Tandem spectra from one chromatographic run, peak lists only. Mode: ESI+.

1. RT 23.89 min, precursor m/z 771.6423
• moz:754.5402; h:621
• moz:753.6148; h:1000
• moz:736.3679; h:188
• moz:735.5190; h:132
• moz:673.6005; h:195
• moz:637.4547; h:251
• moz:630.6089; h:145
• moz:617.5765; h:108
• moz:599.6172; h:279
• moz:461.3187; h:266
• moz:460.3913; h:235
• moz:459.2991; h:312
• moz:433.3062; h:308
• moz:432.2715; h:276
• moz:431.2738; h:177
• moz:408.3450; h:182
• moz:361.3588; h:129
• moz:184.0318; h:174

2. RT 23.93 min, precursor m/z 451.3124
• moz:434.3235; h:62
• moz:433.3586; h:365
• moz:432.3814; h:74
• moz:423.3152; h:68
• moz:421.3109; h:111
• moz:416.3374; h:50
• moz:415.3318; h:1000
• moz:414.3378; h:67
• moz:413.3408; h:127
• moz:395.2516; h:333
• moz:394.3286; h:163
• moz:381.2274; h:434
• moz:369.2157; h:146
• moz:351.2039; h:635
• moz:339.2146; h:54
• moz:296.3429; h:45
• moz:288.2918; h:46
• moz:233.1511; h:85

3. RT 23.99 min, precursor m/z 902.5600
• moz:885.5818; h:325
• moz:884.5850; h:1000
• moz:868.8497; h:45
• moz:867.6212; h:53
• moz:866.7961; h:116
• moz:866.1225; h:51
• moz:858.7432; h:51
• moz:856.8068; h:59
• moz:846.5693; h:46
• moz:843.5682; h:58
• moz:840.6027; h:66
• moz:839.6290; h:58
• moz:817.6930; h:41
• moz:717.6436; h:57
• moz:685.5753; h:49
• moz:642.6730; h:183
• moz:620.6915; h:42
• moz:184.0524; h:62

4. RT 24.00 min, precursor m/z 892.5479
• moz:875.5532; h:198
• moz:874.5471; h:99
• moz:857.5614; h:357
• moz:832.6426; h:167
• moz:819.4168; h:381
• moz:801.4980; h:448
• moz:763.3901; h:1000
• moz:745.4254; h:634
• moz:707.3465; h:456
• moz:689.3780; h:108
• moz:651.3279; h:151
• moz:601.3090; h:188
• moz:597.2954; h:64
• moz:583.3584; h:80
• moz:545.3232; h:499
• moz:541.2797; h:99
• moz:527.3023; h:178
• moz:489.2281; h:97

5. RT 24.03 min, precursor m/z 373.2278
• moz:357.0301; h:423
• moz:356.1893; h:153
• moz:355.2416; h:1000
• moz:354.3253; h:220
• moz:337.3224; h:100
• moz:327.2696; h:153
• moz:317.1374; h:753
• moz:316.1831; h:147
• moz:315.1951; h:82
• moz:311.2773; h:106
• moz:303.1545; h:94
• moz:284.2234; h:180
• moz:283.2316; h:678
• moz:271.2688; h:73
• moz:270.2484; h:172
• moz:233.1446; h:82
• moz:207.0900; h:357
• moz:129.0815; h:80

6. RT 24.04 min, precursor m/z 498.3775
• moz:481.3746; h:158
• moz:480.3984; h:1000
• moz:479.4613; h:44
• moz:442.2410; h:114
• moz:441.2306; h:43
• moz:316.3107; h:34
• moz:299.2415; h:42
• moz:298.2880; h:468
• moz:288.1636; h:94
• moz:270.1946; h:43

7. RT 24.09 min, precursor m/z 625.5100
• moz:607.5026; h:40
• moz:414.2918; h:31
• moz:368.3143; h:44
• moz:341.2840; h:64
• moz:339.2500; h:116
• moz:338.1860; h:338
• moz:337.1794; h:1000
• moz:332.3022; h:50
• moz:315.2483; h:57
• moz:314.2508; h:186
• moz:313.2417; h:147
• moz:293.1430; h:32
• moz:282.1022; h:78
• moz:281.1075; h:273
• moz:239.1522; h:38
• moz:237.0922; h:45
• moz:140.9998; h:58

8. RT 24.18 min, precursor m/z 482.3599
• moz:465.3680; h:1000
• moz:464.4309; h:158
• moz:426.3371; h:70
• moz:409.2711; h:104
• moz:259.1570; h:83

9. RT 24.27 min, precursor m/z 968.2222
• moz:952.1348; h:108
• moz:613.2190; h:146
• moz:612.2246; h:68
• moz:595.2088; h:1000
• moz:594.2249; h:384
• moz:339.9755; h:67

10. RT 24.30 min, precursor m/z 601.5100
• moz:315.2514; h:550
• moz:314.2563; h:1000
• moz:313.2637; h:560
• moz:271.2201; h:43
• moz:270.2075; h:76
• moz:269.2018; h:46
• moz:204.1395; h:31
• moz:203.1409; h:40

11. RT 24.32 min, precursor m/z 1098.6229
• moz:1081.6996; h:70
• moz:983.5255; h:89
• moz:965.5765; h:42
• moz:909.5060; h:106
• moz:857.5471; h:437
• moz:833.4838; h:1000
• moz:793.4357; h:96
• moz:777.3983; h:47
• moz:741.3514; h:30
• moz:609.3080; h:35
• moz:573.3310; h:92
• moz:549.3245; h:365
• moz:289.1387; h:112

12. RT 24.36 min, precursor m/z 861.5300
• moz:844.6133; h:38
• moz:843.6002; h:403
• moz:832.5838; h:37
• moz:825.6205; h:51
• moz:676.6218; h:49
• moz:601.5456; h:1000
• moz:600.5374; h:314
• moz:599.5190; h:191
• moz:537.3511; h:40
• moz:523.2605; h:36
• moz:509.4072; h:52
• moz:508.5016; h:55
• moz:344.2606; h:35
• moz:314.2340; h:43
• moz:313.2464; h:33

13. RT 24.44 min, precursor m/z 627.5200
• moz:370.2772; h:42
• moz:341.2808; h:527
• moz:340.2765; h:1000
• moz:339.2999; h:710
• moz:314.2535; h:42
• moz:313.2660; h:36
• moz:270.2041; h:67
• moz:269.1967; h:70
• moz:204.1324; h:33
• moz:203.1312; h:45

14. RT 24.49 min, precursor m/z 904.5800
• moz:887.7139; h:325
• moz:886.6021; h:1000
• moz:875.4858; h:125
• moz:868.5388; h:337
• moz:848.4033; h:76
• moz:844.7039; h:110
• moz:728.7449; h:92
• moz:705.3783; h:91
• moz:649.5704; h:62
• moz:648.3413; h:80
• moz:646.6380; h:76
• moz:635.5138; h:65
• moz:624.5645; h:67
• moz:620.4081; h:61
• moz:605.6144; h:65
• moz:496.1141; h:66
• moz:287.9288; h:128
• moz:286.9534; h:475

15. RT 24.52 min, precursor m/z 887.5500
• moz:836.8411; h:49
• moz:685.4911; h:43
• moz:627.5219; h:204
• moz:625.5281; h:45
• moz:370.2776; h:48
• moz:369.2780; h:83
• moz:340.2884; h:82
• moz:339.2917; h:56
• moz:314.2818; h:57
• moz:313.2727; h:62
• moz:313.2484; h:55
• moz:269.2265; h:61
• moz:259.1675; h:63
• moz:209.0151; h:49
• moz:185.0759; h:53
• moz:184.0724; h:1000
• moz:163.9970; h:48
• moz:145.8717; h:44

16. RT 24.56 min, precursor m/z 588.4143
• moz:571.3932; h:369
• moz:570.4182; h:264
• moz:553.3475; h:75
• moz:532.2944; h:107
• moz:441.3837; h:34
• moz:425.4002; h:47
• moz:392.3878; h:69
• moz:342.3679; h:36
• moz:314.3769; h:40
• moz:132.0806; h:1000

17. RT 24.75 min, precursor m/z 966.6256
• moz:948.6233; h:191
• moz:931.5866; h:627
• moz:915.6937; h:206
• moz:903.7138; h:89
• moz:897.6259; h:989
• moz:875.5986; h:179
• moz:859.5308; h:441
• moz:841.6323; h:1000
• moz:819.5823; h:161
• moz:803.4385; h:475
• moz:785.5464; h:476
• moz:781.4198; h:77
• moz:747.5187; h:168
• moz:639.4328; h:290
• moz:637.4908; h:124
• moz:545.3221; h:120
• moz:489.3069; h:81
• moz:259.1036; h:313

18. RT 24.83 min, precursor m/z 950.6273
• moz:933.7217; h:1000
• moz:932.6453; h:223
• moz:915.6908; h:80
• moz:914.6875; h:32
• moz:890.6788; h:60
• moz:889.5559; h:31
• moz:841.6458; h:35
• moz:821.6060; h:101
• moz:807.6948; h:30
• moz:803.5617; h:37
• moz:765.5746; h:47
• moz:690.5525; h:116
• moz:476.3490; h:50
• moz:475.3643; h:53
• moz:417.4920; h:47

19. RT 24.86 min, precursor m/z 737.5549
• moz:737.5643; h:1000
• moz:720.4669; h:227
• moz:719.4969; h:605
• moz:701.5152; h:98
• moz:681.4500; h:129
• moz:639.6086; h:179
• moz:601.5525; h:390
• moz:552.5906; h:343
• moz:550.6041; h:95
• moz:475.2873; h:534
• moz:455.3027; h:108
• moz:453.2006; h:100
• moz:319.2550; h:116
• moz:301.3269; h:142
• moz:265.1775; h:110
• moz:263.2382; h:302
• moz:245.2267; h:120
• moz:183.9786; h:130

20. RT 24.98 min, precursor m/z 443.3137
• moz:443.3133; h:71
• moz:426.2454; h:31
• moz:425.3083; h:165
• moz:387.2423; h:1000
• moz:386.2679; h:45
• moz:331.1459; h:76
• moz:288.3138; h:30
• moz:271.2434; h:40
• moz:270.2758; h:167

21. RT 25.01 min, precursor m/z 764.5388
• moz:747.5856; h:160
• moz:746.5181; h:1000
• moz:730.5815; h:285
• moz:729.5635; h:211
• moz:728.5897; h:78
• moz:708.4236; h:49
• moz:666.5801; h:42
• moz:623.5312; h:122
• moz:582.5109; h:31
• moz:579.5447; h:896
• moz:578.5608; h:150
• moz:577.6073; h:98
• moz:521.5366; h:50
• moz:496.3980; h:45
• moz:493.4413; h:74
• moz:485.3857; h:111
• moz:407.4108; h:59
• moz:183.9949; h:317

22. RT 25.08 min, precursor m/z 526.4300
• moz:508.4810; h:185
• moz:507.5267; h:1000
• moz:271.3052; h:205
• moz:270.3122; h:162

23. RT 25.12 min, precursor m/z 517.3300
• moz:461.2768; h:855
• moz:460.3165; h:1000
• moz:459.3538; h:146
• moz:405.2287; h:52
• moz:404.2249; h:72

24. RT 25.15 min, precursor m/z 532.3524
• moz:515.3286; h:158
• moz:514.3584; h:205
• moz:513.4788; h:59
• moz:497.3609; h:54
• moz:486.3992; h:58
• moz:477.3610; h:53
• moz:476.2712; h:1000
• moz:475.2996; h:261
• moz:474.3054; h:194
• moz:473.4388; h:38
• moz:420.2286; h:65
• moz:418.2919; h:47
• moz:391.2587; h:32
• moz:270.3041; h:42
• moz:268.1702; h:36

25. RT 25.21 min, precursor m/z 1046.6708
• moz:1029.6335; h:104
• moz:1028.6632; h:1000
• moz:1019.0793; h:143
• moz:1011.5732; h:308
• moz:1000.8887; h:177
• moz:990.6377; h:303
• moz:977.8214; h:107
• moz:914.8848; h:136
• moz:910.5492; h:144
• moz:861.7947; h:98
• moz:835.8320; h:103
• moz:753.6047; h:135
• moz:339.3958; h:306
• moz:325.2976; h:117
• moz:302.3632; h:132
• moz:286.3303; h:232
• moz:272.1974; h:500
• moz:268.3248; h:175

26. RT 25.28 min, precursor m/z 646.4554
• moz:638.2938; h:178
• moz:637.3920; h:141
• moz:629.3895; h:631
• moz:628.4979; h:1000
• moz:627.7038; h:408
• moz:611.4442; h:131
• moz:610.6865; h:287
• moz:591.4637; h:102
• moz:590.3491; h:454
• moz:578.4597; h:111
• moz:573.4568; h:172
• moz:566.2661; h:172
• moz:515.3833; h:135
• moz:505.5568; h:101
• moz:437.4512; h:237
• moz:420.3707; h:150
• moz:184.0651; h:183
• moz:132.0610; h:726

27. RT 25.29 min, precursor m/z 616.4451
• moz:608.2055; h:132
• moz:607.4666; h:325
• moz:599.4506; h:361
• moz:598.3025; h:709
• moz:581.5121; h:221
• moz:580.3237; h:106
• moz:573.3947; h:73
• moz:560.4148; h:167
• moz:556.5798; h:73
• moz:515.4338; h:105
• moz:453.4664; h:67
• moz:341.3301; h:67
• moz:330.3289; h:190
• moz:329.2807; h:819
• moz:328.2909; h:1000
• moz:327.2907; h:525
• moz:271.2516; h:71
• moz:270.2924; h:84

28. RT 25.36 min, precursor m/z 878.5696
• moz:867.3917; h:70
• moz:862.9359; h:95
• moz:861.5759; h:250
• moz:860.6364; h:942
• moz:849.6008; h:82
• moz:844.6247; h:69
• moz:843.5515; h:92
• moz:842.7059; h:174
• moz:835.6505; h:97
• moz:834.6399; h:95
• moz:791.5462; h:76
• moz:712.5244; h:75
• moz:693.5675; h:84
• moz:577.5816; h:60
• moz:568.3496; h:1000
• moz:550.4527; h:59
• moz:510.4523; h:250
• moz:184.0643; h:142

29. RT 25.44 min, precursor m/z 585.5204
• moz:567.4377; h:117
• moz:529.2982; h:135
• moz:353.2866; h:134
• moz:299.2891; h:204
• moz:298.2012; h:240
• moz:297.1294; h:232
• moz:287.2157; h:201
• moz:281.2357; h:257
• moz:271.2182; h:127
• moz:269.2020; h:1000
• moz:241.1577; h:65
• moz:225.2033; h:109
• moz:203.1418; h:296
• moz:187.1274; h:64
• moz:185.0810; h:81
• moz:171.0832; h:90
• moz:157.0811; h:80
• moz:131.0356; h:63

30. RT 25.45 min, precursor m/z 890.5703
• moz:873.6305; h:99
• moz:872.7078; h:1000
• moz:862.7269; h:46
• moz:861.6396; h:134
• moz:855.5750; h:128
• moz:854.7827; h:148
• moz:834.6577; h:142
• moz:817.5681; h:64
• moz:799.4755; h:80
• moz:761.3485; h:73
• moz:705.4788; h:139
• moz:630.5539; h:95
• moz:609.5708; h:87
• moz:599.3814; h:66
• moz:566.4781; h:46
• moz:548.5734; h:88
• moz:505.3096; h:50
• moz:259.1778; h:48

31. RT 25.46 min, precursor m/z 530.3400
• moz:513.3235; h:1000
• moz:512.3781; h:257
• moz:511.3973; h:90
• moz:475.2652; h:93
• moz:474.2768; h:660
• moz:473.2758; h:605
• moz:456.2920; h:39
• moz:418.1952; h:32
• moz:417.2533; h:53
• moz:409.2930; h:78
• moz:408.2834; h:61
• moz:389.2758; h:70
• moz:271.2260; h:31
• moz:270.2775; h:54

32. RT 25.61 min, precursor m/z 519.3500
• moz:500.3424; h:74
• moz:463.2203; h:255
• moz:462.3046; h:1000
• moz:461.4096; h:164
• moz:445.3172; h:33
• moz:444.3158; h:132
• moz:406.2443; h:44

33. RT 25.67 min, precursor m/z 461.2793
• moz:443.2588; h:200
• moz:405.8305; h:44
• moz:405.2092; h:1000
• moz:387.2348; h:268
• moz:331.1590; h:30

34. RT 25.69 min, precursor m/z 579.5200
• moz:505.4962; h:135
• moz:504.4947; h:244
• moz:323.2418; h:107
• moz:322.2465; h:357
• moz:321.2260; h:233
• moz:267.2053; h:224
• moz:266.2007; h:1000
• moz:265.1959; h:896
• moz:248.2072; h:229
• moz:247.1943; h:195
• moz:241.1740; h:104
• moz:240.1796; h:500
• moz:239.1839; h:531
• moz:165.0894; h:86
• moz:151.0800; h:88
• moz:149.0517; h:77
• moz:137.0564; h:77
• moz:135.0455; h:102

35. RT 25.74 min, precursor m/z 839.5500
• moz:822.5616; h:287
• moz:821.6465; h:250
• moz:820.6003; h:53
• moz:804.5511; h:47
• moz:803.6151; h:35
• moz:654.6039; h:1000
• moz:653.5840; h:90
• moz:626.4882; h:62
• moz:579.6495; h:189
• moz:578.5364; h:75
• moz:577.5776; h:49
• moz:574.3499; h:86
• moz:573.4384; h:44
• moz:184.0443; h:87

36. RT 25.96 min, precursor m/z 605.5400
• moz:587.5063; h:50
• moz:549.5381; h:77
• moz:531.5722; h:212
• moz:530.5738; h:220
• moz:323.3140; h:118
• moz:322.2935; h:270
• moz:321.2970; h:213
• moz:267.2649; h:284
• moz:266.2578; h:1000
• moz:265.2716; h:947
• moz:249.2234; h:60
• moz:248.2466; h:193
• moz:247.2450; h:192
• moz:165.1239; h:51
• moz:163.1051; h:54
• moz:151.1372; h:52
• moz:149.1411; h:68
• moz:135.0979; h:95

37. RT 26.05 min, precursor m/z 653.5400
• moz:635.4940; h:207
• moz:597.3844; h:159
• moz:371.2778; h:202
• moz:368.2532; h:239
• moz:367.2803; h:307
• moz:343.2922; h:197
• moz:342.2906; h:1000
• moz:341.2954; h:934
• moz:339.2628; h:210
• moz:265.1884; h:146
• moz:213.1040; h:143
• moz:201.1140; h:161
• moz:199.0836; h:145
• moz:185.0947; h:152
• moz:183.0724; h:142
• moz:171.0770; h:177
• moz:169.0494; h:149
• moz:157.0425; h:140

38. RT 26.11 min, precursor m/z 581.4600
• moz:563.5124; h:279
• moz:562.5135; h:145
• moz:525.3359; h:122
• moz:371.0630; h:110
• moz:338.2040; h:36
• moz:337.2076; h:73
• moz:271.2829; h:514
• moz:270.2816; h:1000

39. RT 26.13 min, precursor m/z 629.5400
• moz:343.3006; h:295
• moz:342.3103; h:1000
• moz:341.3293; h:750
• moz:270.2223; h:62
• moz:269.2259; h:58
• moz:203.1580; h:40

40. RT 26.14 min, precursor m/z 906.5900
• moz:889.6955; h:773
• moz:888.6224; h:1000
• moz:877.5688; h:339
• moz:874.5518; h:110
• moz:871.6342; h:127
• moz:870.7687; h:90
• moz:850.6302; h:172
• moz:846.6521; h:205
• moz:772.7805; h:73
• moz:765.7010; h:84
• moz:721.5872; h:78
• moz:710.4587; h:91
• moz:673.8720; h:69
• moz:651.5632; h:75
• moz:646.4756; h:216
• moz:645.5806; h:89
• moz:607.6077; h:109
• moz:467.3860; h:74

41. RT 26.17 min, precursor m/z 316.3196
• moz:316.3158; h:1000
• moz:299.1600; h:10
• moz:298.2653; h:265
• moz:288.0252; h:8
• moz:270.2875; h:115
• moz:260.1668; h:52
• moz:259.1945; h:13
• moz:242.0541; h:8
• moz:106.0532; h:60

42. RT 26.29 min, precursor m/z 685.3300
• moz:668.4693; h:1000
• moz:667.6674; h:192
• moz:622.3522; h:54
• moz:551.4364; h:142
• moz:550.5064; h:43

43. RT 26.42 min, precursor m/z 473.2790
• moz:473.2801; h:66
• moz:427.3159; h:98
• moz:417.2167; h:1000
• moz:373.2694; h:34
• moz:361.1547; h:527
• moz:305.0922; h:88
• moz:211.0511; h:49

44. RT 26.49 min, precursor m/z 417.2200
• moz:417.2152; h:273
• moz:361.1547; h:911
• moz:305.0923; h:1000
• moz:211.0509; h:396
• moz:120.0884; h:76
• moz:119.0851; h:133

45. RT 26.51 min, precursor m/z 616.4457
• moz:607.5273; h:316
• moz:599.4182; h:299
• moz:598.3885; h:1000
• moz:581.4069; h:145
• moz:560.3708; h:182
• moz:542.3850; h:77
• moz:529.3884; h:105
• moz:460.3279; h:193
• moz:459.3944; h:60
• moz:359.2308; h:96
• moz:345.2496; h:189
• moz:342.3729; h:169
• moz:341.2668; h:404
• moz:339.2933; h:140
• moz:328.2861; h:170
• moz:327.2859; h:322
• moz:289.2160; h:67
• moz:271.1914; h:60

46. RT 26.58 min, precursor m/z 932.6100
• moz:915.5433; h:276
• moz:914.5808; h:1000
• moz:910.8077; h:105
• moz:903.7456; h:210
• moz:896.7866; h:144
• moz:876.6245; h:142
• moz:859.5790; h:159
• moz:803.5125; h:200
• moz:785.6210; h:242
• moz:747.5399; h:290
• moz:736.6301; h:96
• moz:729.5929; h:152
• moz:691.3450; h:344
• moz:672.5484; h:145
• moz:637.5974; h:116
• moz:627.5365; h:257
• moz:288.0058; h:183
• moz:286.9661; h:596

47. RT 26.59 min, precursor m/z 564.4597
• moz:547.4251; h:52
• moz:546.4941; h:654
• moz:508.4557; h:30
• moz:321.1793; h:217
• moz:304.2454; h:51
• moz:271.1409; h:33
• moz:270.2377; h:1000

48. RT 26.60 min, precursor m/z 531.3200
• moz:531.3187; h:307
• moz:513.3483; h:182
• moz:475.3138; h:178
• moz:475.2532; h:896
• moz:474.2812; h:187
• moz:457.2852; h:726
• moz:419.2314; h:720
• moz:419.1903; h:1000
• moz:418.2203; h:869
• moz:417.2171; h:215
• moz:401.2225; h:422
• moz:363.1619; h:155
• moz:362.1568; h:162
• moz:345.1609; h:47
• moz:325.1550; h:857
• moz:269.0927; h:336
• moz:213.0305; h:136
• moz:119.0851; h:117

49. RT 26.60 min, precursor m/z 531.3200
• moz:513.3531; h:560
• moz:475.9538; h:55
• moz:475.2806; h:1000
• moz:474.3072; h:473
• moz:473.3071; h:57
• moz:457.3015; h:49
• moz:419.2180; h:70
• moz:418.2621; h:36
• moz:325.1540; h:69

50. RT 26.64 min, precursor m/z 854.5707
• moz:854.5784; h:89
• moz:837.5525; h:252
• moz:836.6250; h:788
• moz:835.6230; h:106
• moz:819.6925; h:93
• moz:818.6510; h:129
• moz:799.4879; h:116
• moz:794.5470; h:88
• moz:713.6107; h:75
• moz:669.6611; h:99
• moz:655.6174; h:412
• moz:628.6222; h:110
• moz:579.5659; h:110
• moz:544.3518; h:1000
• moz:526.3015; h:101
• moz:377.2265; h:85
• moz:259.1178; h:458
• moz:184.0056; h:359

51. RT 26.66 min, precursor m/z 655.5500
• moz:637.4795; h:345
• moz:599.3828; h:488
• moz:521.3946; h:509
• moz:370.2443; h:984
• moz:369.2650; h:775
• moz:342.2839; h:1000
• moz:341.2663; h:775
• moz:268.1942; h:300
• moz:267.1865; h:363
• moz:213.0887; h:452
• moz:201.1033; h:390
• moz:199.1716; h:335
• moz:185.0864; h:339
• moz:173.0857; h:303
• moz:171.0463; h:407
• moz:159.0800; h:331
• moz:157.0511; h:266
• moz:145.0268; h:314

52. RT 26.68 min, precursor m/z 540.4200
• moz:540.4191; h:1000
• moz:522.4066; h:139
• moz:521.4374; h:297
• moz:484.3617; h:186
• moz:358.2205; h:81
• moz:357.2445; h:50
• moz:356.2414; h:34
• moz:340.2101; h:33
• moz:339.2339; h:33
• moz:296.1927; h:70
• moz:295.1897; h:51
• moz:289.2915; h:43
• moz:288.2885; h:132
• moz:281.1740; h:31
• moz:272.2844; h:36
• moz:271.2815; h:229
• moz:270.2780; h:966
• moz:195.1375; h:84

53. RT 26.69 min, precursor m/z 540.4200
• moz:523.4101; h:132
• moz:522.4492; h:1000
• moz:521.4885; h:628
• moz:496.4706; h:30
• moz:484.3838; h:539
• moz:466.3553; h:61
• moz:358.2152; h:106
• moz:345.2731; h:36
• moz:344.2757; h:92
• moz:316.2545; h:56
• moz:296.2191; h:50
• moz:295.1759; h:42
• moz:289.2740; h:51
• moz:288.2636; h:181
• moz:281.1543; h:71
• moz:272.2532; h:49
• moz:271.2467; h:269
• moz:270.2609; h:827

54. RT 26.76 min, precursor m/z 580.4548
• moz:562.4397; h:332
• moz:547.4575; h:141
• moz:516.4434; h:33
• moz:378.2353; h:35
• moz:337.1653; h:90
• moz:270.8255; h:42
• moz:270.2130; h:1000
• moz:266.2061; h:34

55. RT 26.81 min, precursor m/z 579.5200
• moz:562.4962; h:389
• moz:561.4874; h:120
• moz:523.3217; h:116
• moz:505.5118; h:50
• moz:487.3342; h:82
• moz:337.1833; h:94
• moz:323.2962; h:38
• moz:322.2928; h:62
• moz:304.2974; h:37
• moz:270.2706; h:1000
• moz:267.2543; h:77
• moz:266.2526; h:159
• moz:265.2491; h:121
• moz:248.2080; h:38
• moz:240.2030; h:97
• moz:239.1992; h:98
• moz:237.1713; h:36

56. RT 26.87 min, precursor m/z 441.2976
• moz:441.2929; h:807
• moz:423.2862; h:37
• moz:385.2339; h:305
• moz:367.2250; h:365
• moz:357.2397; h:100
• moz:355.2250; h:38
• moz:339.2300; h:97
• moz:329.1730; h:692
• moz:311.1627; h:1000
• moz:299.1629; h:64
• moz:283.1679; h:52
• moz:273.1110; h:399
• moz:255.1003; h:124
• moz:217.0484; h:72
• moz:207.1369; h:36
• moz:168.1457; h:69
• moz:167.1423; h:212
• moz:165.0902; h:33

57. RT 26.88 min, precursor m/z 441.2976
• moz:423.3245; h:128
• moz:385.2450; h:1000
• moz:367.2447; h:191
• moz:357.2531; h:68
• moz:339.2267; h:38
• moz:329.1791; h:457
• moz:325.1999; h:32
• moz:315.1823; h:62
• moz:311.1608; h:149
• moz:273.1026; h:143

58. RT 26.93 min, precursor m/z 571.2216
• moz:554.1073; h:1000
• moz:552.5139; h:35
• moz:515.3209; h:97
• moz:339.9768; h:101
• moz:197.1092; h:164

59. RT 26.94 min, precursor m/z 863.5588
• moz:846.7024; h:53
• moz:845.6722; h:614
• moz:834.8383; h:33
• moz:827.6281; h:69
• moz:819.6890; h:120
• moz:817.5273; h:39
• moz:765.6391; h:32
• moz:678.6147; h:1000
• moz:677.5639; h:57
• moz:652.6790; h:132
• moz:649.4996; h:79
• moz:611.3746; h:32
• moz:603.5803; h:349
• moz:579.1891; h:33
• moz:539.4265; h:46
• moz:511.5065; h:260
• moz:510.4354; h:192
• moz:184.0538; h:44

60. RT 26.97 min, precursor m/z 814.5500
• moz:796.6043; h:42
• moz:630.2724; h:34
• moz:629.5699; h:1000
• moz:628.6295; h:182
• moz:627.6017; h:108

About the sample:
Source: Homo sapiens
Acquired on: LTQ Orbitrap Velos
Preparation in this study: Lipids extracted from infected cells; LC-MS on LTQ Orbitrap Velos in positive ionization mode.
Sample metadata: strain: 2B4; treatment: icSARS-CoV infection; material: cells; time: 72 h post-infection; dose: MOI 5; method: lipidomics, positive ionization, LTQ Orbitrap Velos
Data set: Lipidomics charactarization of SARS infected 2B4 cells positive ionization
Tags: proteomics
MassIVE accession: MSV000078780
